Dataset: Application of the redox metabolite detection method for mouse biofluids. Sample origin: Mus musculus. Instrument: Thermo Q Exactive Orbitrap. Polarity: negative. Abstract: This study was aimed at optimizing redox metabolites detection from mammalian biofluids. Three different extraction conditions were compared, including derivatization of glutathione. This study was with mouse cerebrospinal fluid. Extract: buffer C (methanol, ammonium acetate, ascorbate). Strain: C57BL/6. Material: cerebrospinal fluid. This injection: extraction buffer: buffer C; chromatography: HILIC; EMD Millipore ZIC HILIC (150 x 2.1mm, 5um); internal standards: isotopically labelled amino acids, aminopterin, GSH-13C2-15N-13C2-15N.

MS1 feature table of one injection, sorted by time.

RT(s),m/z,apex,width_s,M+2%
190,125.900,1.9e4,11,-
190,167.058,1.7e4,54,-
192,117.056,1.6e5,20,-
192,220.936,4.5e4,5,-
192,167.038,3.4e4,42,-
192,149.061,2.0e4,12,-
193,124.040,2.9e4,11,-
193,297.280,2.1e4,6,-
193,233.191,2.0e4,5,-
193,173.046,1.7e4,9,-
195,121.041,7.8e4,15,-
195,134.047,3.9e4,30,-
195,334.896,3.6e4,44,-
195,197.118,1.8e4,12,-
198,310.878,2.9e4,3,-
198,257.030,2.6e4,14,-
198,283.256,2.4e4,18,-
198,197.958,2.2e4,33,-
198,208.986,2.1e4,20,-
198,166.957,1.9e4,9,-
198,166.015,1.9e4,12,-
199,187.061,3.0e4,124,-
199,141.056,2.1e4,47,-
199,170.082,2.1e4,21,-
199,221.155,1.8e4,12,-
199,142.051,1.7e4,6,-
201,138.942,1.9e4,24,-
202,143.035,2.6e4,63,-
202,249.171,2.0e4,9,-
202,168.012,1.8e4,9,-
202,96.009,1.8e4,24,-
204,125.061,2.9e4,36,-
204,221.118,2.3e4,18,-
204,312.914,2.1e4,8,-
204,227.129,1.7e4,27,-
205,151.051,4.3e4,14,-
205,137.941,2.6e4,35,-
205,123.009,2.2e4,39,-
207,213.012,3.7e4,23,-
207,139.076,3.3e4,20,-
